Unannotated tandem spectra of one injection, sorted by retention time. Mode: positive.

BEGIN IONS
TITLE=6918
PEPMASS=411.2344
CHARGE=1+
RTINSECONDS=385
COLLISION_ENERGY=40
97.0651 82
109.0652 100
379.2439 30
END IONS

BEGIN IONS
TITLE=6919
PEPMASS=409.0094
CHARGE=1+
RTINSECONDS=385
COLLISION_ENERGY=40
217.3698 100
289.1047 35
END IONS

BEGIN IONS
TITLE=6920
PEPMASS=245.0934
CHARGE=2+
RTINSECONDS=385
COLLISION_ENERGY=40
56.9655 21
93.0703 33
98.9758 24
105.0703 12
110.9757 16
121.0650 100
128.9862 9
140.0305 16
140.9860 10
153.0385 66
158.9966 12
162.0437 85
162.5454 11
169.0516 13
171.0488 10
173.0125 9
191.0542 10
213.0673 69
213.5692 14
222.0726 45
222.5743 10
231.0780 18
END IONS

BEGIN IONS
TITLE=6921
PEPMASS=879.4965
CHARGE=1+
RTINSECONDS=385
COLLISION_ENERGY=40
124.9379 4
268.9799 5
283.0195 5
286.9904 100
300.9695 11
305.0013 6
461.2016 5
879.4947 46
END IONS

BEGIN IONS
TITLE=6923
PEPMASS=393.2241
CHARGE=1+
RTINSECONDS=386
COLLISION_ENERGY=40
57.0707 12
209.1285 5
275.1758 3
292.2020 4
293.1855 4
302.1866 7
376.2593 100
377.2624 3
393.2234 59
END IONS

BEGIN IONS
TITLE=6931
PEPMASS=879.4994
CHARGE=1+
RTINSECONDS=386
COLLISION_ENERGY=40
124.9375 5
142.9484 4
213.9049 36
268.9790 6
283.0185 6
286.9904 100
300.9654 9
305.0006 5
461.2018 5
879.4978 41
END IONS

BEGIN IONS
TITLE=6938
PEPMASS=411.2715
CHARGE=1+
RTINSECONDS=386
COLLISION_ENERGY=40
97.0651 93
109.0650 100
300.9639 21
379.2456 31
411.2721 61
END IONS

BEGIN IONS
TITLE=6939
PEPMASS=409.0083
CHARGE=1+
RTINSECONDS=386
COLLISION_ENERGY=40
289.1044 100
END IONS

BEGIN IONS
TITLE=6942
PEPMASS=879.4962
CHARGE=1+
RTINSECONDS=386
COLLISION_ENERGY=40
124.9376 7
142.9484 3
215.8488 8
215.8758 11
268.9803 5
283.0194 5
286.9903 100
300.9734 4
305.0004 5
879.4963 42
END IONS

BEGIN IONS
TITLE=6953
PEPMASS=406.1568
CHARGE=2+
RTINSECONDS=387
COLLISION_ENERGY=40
56.9654 6
69.0341 10
93.0703 8
98.9756 13
105.0702 100
106.0735 21
121.0650 15
122.0681 8
143.0017 7
144.0251 17
166.0387 20
185.0119 8
214.4752 41
226.0672 31
226.5683 7
286.0959 69
286.5976 27
298.2523 7
300.9677 11
346.1245 29
346.6254 12
389.1840 6
END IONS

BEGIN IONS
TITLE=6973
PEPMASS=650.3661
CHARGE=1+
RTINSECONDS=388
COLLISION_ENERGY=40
300.9687 100
403.2170 25
409.1631 36
469.7780 27
516.8589 21
563.3895 23
END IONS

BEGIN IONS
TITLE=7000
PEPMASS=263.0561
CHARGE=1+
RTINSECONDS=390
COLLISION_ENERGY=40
54.9156 1
64.9778 1
84.9603 1
96.0338 1
100.0757 1
215.2211 2
215.2473 5
263.0563 100
END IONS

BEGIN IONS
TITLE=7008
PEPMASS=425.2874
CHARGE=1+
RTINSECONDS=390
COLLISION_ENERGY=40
90.9769 59
220.9350 31
288.9236 55
300.9416 35
300.9850 42
393.2240 15
425.2881 100
END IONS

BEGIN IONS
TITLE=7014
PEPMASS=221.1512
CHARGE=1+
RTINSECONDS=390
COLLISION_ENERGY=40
58.0659 50
74.0606 2
90.9771 24
146.0600 2
148.0757 3
160.0757 3
221.1518 100
END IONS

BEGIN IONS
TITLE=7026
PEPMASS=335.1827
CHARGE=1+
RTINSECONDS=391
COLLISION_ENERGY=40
81.0704 2
90.9770 1
93.0703 1
105.0704 1
216.1599 5
267.0966 1
299.1976 3
300.9423 1
300.9787 1
303.1528 1
303.1895 1
317.2087 26
318.2110 3
335.1810 100
END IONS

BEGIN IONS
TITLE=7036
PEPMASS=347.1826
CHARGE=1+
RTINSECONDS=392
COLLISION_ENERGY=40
62.9823 1
69.0703 1
80.9480 3
95.0855 1
106.0648 3
136.0611 1
170.0211 3
185.0445 1
215.1157 11
300.9681 3
302.2843 2
315.1543 2
315.1910 3
319.0106 2
329.1349 1
329.1716 4
329.2095 2
330.2373 1
330.2788 24
331.2801 1
333.1749 3
347.1808 100
END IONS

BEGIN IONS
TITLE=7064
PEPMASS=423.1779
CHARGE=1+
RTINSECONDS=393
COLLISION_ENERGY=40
56.9655 1
62.9826 1
64.9782 1
82.9458 1
90.9775 1
95.0857 1
97.0648 1
174.8345 1
268.1724 1
269.1736 1
300.9445 1
300.9776 1
355.1873 2
379.2463 7
391.2420 1
391.2897 1
423.1788 100
END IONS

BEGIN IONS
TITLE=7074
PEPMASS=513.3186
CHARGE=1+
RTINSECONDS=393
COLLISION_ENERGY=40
57.0333 3
57.0363 2
63.0366 2
64.0403 3
64.9779 10
84.9602 3
110.8538 2
206.9810 2
300.9740 8
309.8229 2
397.3038 2
467.7997 3
479.2533 2
485.8116 3
495.3159 3
513.3258 100
END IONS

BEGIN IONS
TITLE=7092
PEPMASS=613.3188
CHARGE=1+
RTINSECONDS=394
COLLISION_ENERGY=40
64.9777 2
91.0981 2
185.0439 2
203.0527 4
245.0622 14
278.9879 2
289.0526 36
300.9505 3
300.9836 3
325.7604 2
347.2536 6
365.2691 11
509.9765 2
569.3313 10
595.3058 3
613.3174 100
END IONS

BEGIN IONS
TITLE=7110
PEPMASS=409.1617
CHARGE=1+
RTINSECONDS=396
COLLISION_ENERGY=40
215.5261 2
409.1619 100
END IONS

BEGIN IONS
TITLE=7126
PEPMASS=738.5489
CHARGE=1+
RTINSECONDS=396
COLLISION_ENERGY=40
82.0575 2
82.0631 2
184.0743 1
194.0947 1
300.9712 3
352.0818 1
484.3253 3
627.9647 1
677.2507 1
738.5487 100
END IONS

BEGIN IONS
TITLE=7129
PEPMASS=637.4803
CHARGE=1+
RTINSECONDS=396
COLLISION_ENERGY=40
52.0447 3
105.0022 3
131.1168 3
137.9824 3
300.9676 12
616.0748 3
637.4810 100
END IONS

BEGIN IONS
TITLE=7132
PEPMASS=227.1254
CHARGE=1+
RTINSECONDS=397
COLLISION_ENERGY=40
83.0860 3
90.9771 100
158.9642 18
227.1251 23
END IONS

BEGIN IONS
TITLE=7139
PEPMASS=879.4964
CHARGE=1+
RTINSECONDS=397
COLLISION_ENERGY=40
124.9377 5
142.9481 4
268.9799 6
283.0181 5
286.9903 100
300.9451 5
305.0013 4
437.2007 3
461.2043 5
879.4975 38
END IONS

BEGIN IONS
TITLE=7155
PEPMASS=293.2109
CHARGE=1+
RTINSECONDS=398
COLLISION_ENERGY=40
55.0550 20
57.0706 17
67.0549 17
79.0548 18
81.0704 18
85.0653 14
91.0546 11
93.0703 16
95.0496 23
95.0860 11
105.0702 13
107.0494 19
107.0859 16
119.0856 9
131.0856 9
137.0961 28
149.0960 21
163.1117 10
191.1432 18
223.1333 9
275.2005 66
293.2099 100
END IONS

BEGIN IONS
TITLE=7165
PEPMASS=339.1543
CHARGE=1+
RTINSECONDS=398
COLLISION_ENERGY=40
56.9652 3
62.9824 80
69.0703 4
70.9809 2
77.9691 4
95.0492 3
109.1015 3
111.0804 3
130.9831 3
144.9996 3
148.9938 4
163.0100 11
181.0205 9
266.1247 2
283.0924 3
300.9723 3
307.1872 9
311.0474 23
321.2352 3
329.0592 8
339.1526 100
END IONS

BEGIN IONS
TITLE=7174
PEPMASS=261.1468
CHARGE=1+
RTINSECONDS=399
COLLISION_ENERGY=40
84.0811 4
93.0700 4
95.0858 4
98.0968 100
105.0701 3
114.0914 12
121.1010 4
216.9477 4
END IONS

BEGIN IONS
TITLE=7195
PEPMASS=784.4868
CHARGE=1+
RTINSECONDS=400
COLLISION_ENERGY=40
71.0740 4
86.0969 16
124.9376 49
125.0000 15
142.9478 9
146.9816 6
184.0737 79
300.9480 5
346.2728 3
430.2069 4
448.2194 3
461.2040 100
462.2067 10
633.0958 3
END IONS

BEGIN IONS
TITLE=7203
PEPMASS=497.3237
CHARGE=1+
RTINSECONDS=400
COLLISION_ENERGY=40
58.9075 10
64.9295 11
64.9781 33
90.9770 18
184.0748 16
217.1233 100
238.1591 11
300.9456 15
300.9769 15
END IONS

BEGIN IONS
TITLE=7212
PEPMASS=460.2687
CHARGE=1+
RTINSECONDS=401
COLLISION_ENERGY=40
119.0857 23
135.0804 5
158.0965 3
216.0340 6
256.1696 3
274.1803 16
314.2840 26
396.3628 7
415.2119 4
424.3573 12
442.3678 100
END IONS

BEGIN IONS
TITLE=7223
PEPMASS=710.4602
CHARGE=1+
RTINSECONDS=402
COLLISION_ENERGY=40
54.0336 10
66.9968 11
216.1588 100
300.9443 22
312.8388 10
437.1913 32
615.9055 11
675.2180 10
701.3901 10
END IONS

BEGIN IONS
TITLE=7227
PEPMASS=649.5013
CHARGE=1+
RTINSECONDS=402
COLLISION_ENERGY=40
134.0094 3
215.9924 8
216.0179 27
300.9734 8
337.2354 6
397.9831 4
457.2199 4
561.4232 4
649.5031 100
END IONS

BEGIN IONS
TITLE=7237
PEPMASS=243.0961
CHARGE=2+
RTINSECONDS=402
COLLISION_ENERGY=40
56.9655 27
98.9757 27
107.0858 58
110.9756 18
114.0335 10
119.0857 13
128.9860 10
135.0804 100
136.0838 8
140.9859 9
147.0387 13
155.0016 9
158.9967 12
160.0464 58
169.0516 70
169.5533 10
173.0123 10
176.0597 13
178.0571 9
227.0830 46
227.5848 10
236.0882 14
END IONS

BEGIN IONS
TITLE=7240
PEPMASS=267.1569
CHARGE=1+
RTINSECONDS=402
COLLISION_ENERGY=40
56.9656 15
81.0702 3
84.9599 2
107.0492 2
107.0853 2
121.0645 3
135.0799 2
136.0613 6
147.9829 3
165.9934 4
203.0395 2
216.8031 4
221.0483 8
235.1667 3
239.0591 67
240.0623 2
253.0737 5
257.0695 31
258.0744 2
267.1555 100
END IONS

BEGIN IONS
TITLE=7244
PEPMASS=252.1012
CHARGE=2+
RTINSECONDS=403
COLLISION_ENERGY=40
56.9656 21
62.3644 20
72.9375 13
79.0548 12
82.6963 12
84.9605 14
90.9771 16
96.5259 11
98.9758 22
107.0858 50
114.0330 13
119.0858 30
135.0806 100
160.0465 27
169.0523 45
217.8927 28
217.9186 54
227.0822 55
235.1009 16
235.5756 12
236.0883 33
300.9667 25
END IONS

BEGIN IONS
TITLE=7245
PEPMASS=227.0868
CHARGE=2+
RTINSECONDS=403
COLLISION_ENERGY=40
56.9655 8
84.9602 3
90.9770 100
98.9758 7
107.0859 17
110.9756 4
114.0335 3
128.9859 3
135.0805 24
158.9641 17
160.0462 8
169.0517 9
END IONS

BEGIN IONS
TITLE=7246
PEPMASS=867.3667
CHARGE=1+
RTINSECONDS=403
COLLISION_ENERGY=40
128.9206 11
158.9535 11
159.1879 9
213.9130 100
213.9392 90
300.9476 33
300.9893 19
453.1658 34
583.4932 11
END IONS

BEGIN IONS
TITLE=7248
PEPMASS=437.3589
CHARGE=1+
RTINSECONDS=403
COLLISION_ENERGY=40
300.9812 48
303.1192 100
END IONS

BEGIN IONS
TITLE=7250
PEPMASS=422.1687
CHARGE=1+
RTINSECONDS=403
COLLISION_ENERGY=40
64.9781 48
68.9393 32
86.0967 33
119.0860 83
202.8474 37
218.9217 56
241.9345 42
300.9455 71
300.9849 77
341.2059 52
354.1716 65
355.1426 59
355.1875 100
END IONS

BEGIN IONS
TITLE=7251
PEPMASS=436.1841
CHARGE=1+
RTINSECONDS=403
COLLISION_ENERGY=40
107.0104 3
119.0858 5
159.0783 3
169.0475 3
243.0986 4
259.0935 6
303.1201 100
407.1798 3
422.1668 8
436.1830 4
END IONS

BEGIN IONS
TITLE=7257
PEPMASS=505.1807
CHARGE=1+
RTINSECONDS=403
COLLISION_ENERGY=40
437.1935 100
438.1943 3
END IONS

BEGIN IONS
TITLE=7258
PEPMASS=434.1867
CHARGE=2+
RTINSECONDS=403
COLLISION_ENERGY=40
98.9756 14
107.0857 5
110.9754 5
119.0855 89
120.0889 11
122.0124 7
124.9909 11
135.0802 10
143.0014 9
144.0253 24
153.0307 4
166.0384 35
169.0513 6
185.0121 11
203.0227 7
233.0748 35
233.5770 6
257.0332 5
300.1112 100
300.6131 29
367.1476 42
367.6494 16
END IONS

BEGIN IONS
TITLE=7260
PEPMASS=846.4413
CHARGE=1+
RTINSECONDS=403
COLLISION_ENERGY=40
119.0857 30
156.9257 22
300.9748 100
338.4090 25
404.1187 25
END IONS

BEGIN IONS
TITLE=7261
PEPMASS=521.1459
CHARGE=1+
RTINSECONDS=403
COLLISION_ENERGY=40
56.9653 1
57.9026 2
57.9063 2
98.9758 3
124.9524 2
124.9910 3
143.0017 4
146.9729 2
161.0122 1
164.9839 2
166.9630 9
184.0737 1
184.9740 2
192.9786 28
210.9891 5
243.0305 2
261.0410 2
300.9746 1
377.1725 10
387.0721 1
521.1458 100
END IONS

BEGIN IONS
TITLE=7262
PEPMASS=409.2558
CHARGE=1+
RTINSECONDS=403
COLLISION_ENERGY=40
90.9769 1
289.1029 1
317.1789 1
321.2986 1
377.2287 2
409.2556 100
END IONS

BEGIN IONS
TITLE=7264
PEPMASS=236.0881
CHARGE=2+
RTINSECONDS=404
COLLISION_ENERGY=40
56.9655 8
58.0657 6
62.4322 4
72.0815 4
73.0475 29
86.0969 22
87.1001 6
90.9769 13
91.0582 23
107.0526 17
107.0860 19
135.0805 28
149.0236 10
163.0393 21
207.0335 6
213.7159 28
213.7421 24
221.1277 7
223.0638 100
225.0423 6
225.0800 7
300.9634 15
END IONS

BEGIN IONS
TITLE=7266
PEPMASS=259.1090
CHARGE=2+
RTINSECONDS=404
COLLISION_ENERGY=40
56.9655 24
98.9758 26
107.0859 51
110.9757 15
119.0857 12
128.9861 10
135.0805 100
140.9859 9
147.0385 11
155.0017 8
158.9966 11
160.0464 57
169.0516 64
169.5533 9
173.0123 10
176.0598 12
227.0829 92
227.5848 25
236.0882 71
236.5901 20
243.0962 18
245.0935 25
END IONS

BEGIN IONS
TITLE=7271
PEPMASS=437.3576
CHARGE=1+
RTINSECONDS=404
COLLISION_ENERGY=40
214.1942 21
214.2202 100
303.1190 39
END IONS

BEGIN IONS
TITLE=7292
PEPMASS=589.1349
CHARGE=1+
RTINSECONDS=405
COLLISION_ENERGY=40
64.9780 5
124.9523 4
124.9909 4
143.0010 3
166.9637 7
192.9787 29
210.9901 5
300.9683 9
377.1697 10
521.1462 100
522.1516 4
589.1371 4
END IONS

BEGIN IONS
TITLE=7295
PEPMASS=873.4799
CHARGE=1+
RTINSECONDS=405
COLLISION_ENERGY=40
67.9838 14
75.9286 12
136.9311 84
154.9420 67
172.9527 50
298.9838 34
300.9185 21
300.9741 50
316.9937 36
319.1942 28
337.2048 26
337.2750 26
830.0245 15
853.0673 15
873.4843 100
END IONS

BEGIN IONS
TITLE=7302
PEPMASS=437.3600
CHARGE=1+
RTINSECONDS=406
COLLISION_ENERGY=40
213.9759 100
300.9631 27
303.1191 35
END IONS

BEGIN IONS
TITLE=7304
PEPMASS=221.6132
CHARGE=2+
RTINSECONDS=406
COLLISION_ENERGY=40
58.0659 100
59.0691 3
74.0609 5
81.0704 3
90.9771 73
96.0812 3
107.0858 4
135.0805 4
138.0912 3
148.0757 5
160.0758 6
204.1261 3
300.9626 5
END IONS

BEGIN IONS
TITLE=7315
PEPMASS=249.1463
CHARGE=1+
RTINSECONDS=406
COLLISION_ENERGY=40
58.0659 5
79.0549 5
81.0706 6
84.9604 7
86.0972 5
91.0549 5
93.0703 4
95.0856 5
105.0702 4
107.0498 9
107.0857 4
114.0913 3
119.0863 4
156.8901 3
160.0760 4
174.9021 3
192.9115 3
220.9073 8
231.1390 4
233.1549 4
235.0828 3
249.1474 100
END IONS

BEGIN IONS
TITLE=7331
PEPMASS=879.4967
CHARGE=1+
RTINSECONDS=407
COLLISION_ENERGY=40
124.9376 6
142.9480 4
268.9808 5
283.0190 4
286.9904 100
305.0033 5
461.2046 6
879.4977 39
END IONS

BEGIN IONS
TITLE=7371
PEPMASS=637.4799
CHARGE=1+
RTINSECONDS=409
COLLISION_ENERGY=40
51.9309 2
59.9920 2
81.0702 3
91.0982 2
94.9751 2
95.0857 3
107.1128 2
109.1096 2
300.9684 8
622.1295 2
637.4815 100
END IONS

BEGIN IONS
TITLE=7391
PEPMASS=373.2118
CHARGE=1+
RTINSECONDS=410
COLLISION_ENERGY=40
73.0474 8
91.0580 8
300.9706 6
337.2348 100
338.2377 9
341.2083 3
356.2938 3
357.0119 4
357.0662 4
359.0274 9
END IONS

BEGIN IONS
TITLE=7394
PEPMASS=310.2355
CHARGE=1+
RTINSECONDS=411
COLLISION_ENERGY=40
55.0549 4
56.9655 5
57.0705 3
69.0704 4
81.0702 3
83.0858 4
84.9602 100
95.0858 4
97.1013 4
102.9707 6
121.0289 6
149.0598 9
223.0283 4
241.0388 22
259.0482 7
278.2090 41
279.0544 9
279.1735 3
293.2836 3
297.0648 68
310.2347 60
END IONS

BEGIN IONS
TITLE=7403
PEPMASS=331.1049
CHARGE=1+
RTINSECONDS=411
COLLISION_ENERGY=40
64.9781 4
124.9377 56
213.9622 14
262.9234 2
300.9832 2
313.1785 2
331.1052 100
END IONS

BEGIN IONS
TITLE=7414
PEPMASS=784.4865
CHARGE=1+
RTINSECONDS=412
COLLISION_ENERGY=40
60.0813 3
86.0969 25
124.9375 49
124.9997 15
142.9477 11
146.9818 9
176.9919 3
184.0733 100
198.9739 4
215.0708 20
300.9502 4
300.9904 3
430.2112 3
461.1295 4
461.2035 99
462.2039 8
601.5055 4
725.4990 5
784.4777 65
END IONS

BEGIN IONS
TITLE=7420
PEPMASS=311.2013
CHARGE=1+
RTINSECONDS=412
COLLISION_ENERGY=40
56.9655 5
84.9602 100
102.9708 8
121.0285 6
149.0594 8
223.0269 5
241.0381 16
259.0490 7
279.0552 5
279.1751 6
279.2125 10
297.0645 53
298.0677 4
END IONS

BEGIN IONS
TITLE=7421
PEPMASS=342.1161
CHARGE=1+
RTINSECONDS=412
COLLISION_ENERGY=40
84.9603 5
90.9768 1
102.9699 1
181.0495 3
189.9636 1
232.0751 1
241.0387 1
244.8661 1
283.2626 1
297.0655 4
300.9489 1
300.9824 1
309.9044 1
311.0795 1
314.8731 1
342.1159 100
END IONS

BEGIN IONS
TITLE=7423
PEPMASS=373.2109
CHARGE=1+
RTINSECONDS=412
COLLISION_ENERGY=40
73.0473 11
90.9768 5
91.0579 9
287.0065 4
300.9724 6
337.2346 100
338.2362 5
341.2074 4
356.2975 4
357.0677 4
359.0285 8
END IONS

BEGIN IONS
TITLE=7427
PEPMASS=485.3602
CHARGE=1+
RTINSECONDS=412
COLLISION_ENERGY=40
53.8996 3
53.9022 3
53.9232 3
53.9272 5
53.9298 4
64.9782 3
90.9772 3
107.0858 2
109.0642 2
145.1861 3
213.8643 5
213.9026 18
213.9391 4
300.9424 4
300.9785 3
359.2204 4
485.3567 100
END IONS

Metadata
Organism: Triticum aestivum
Acquired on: Thermo Q Exactive HF-X Orbitrap
Extract: 80% methanol
Strain: Zhengmai 7698
Method: positive polarity, C18
Material: grain
Run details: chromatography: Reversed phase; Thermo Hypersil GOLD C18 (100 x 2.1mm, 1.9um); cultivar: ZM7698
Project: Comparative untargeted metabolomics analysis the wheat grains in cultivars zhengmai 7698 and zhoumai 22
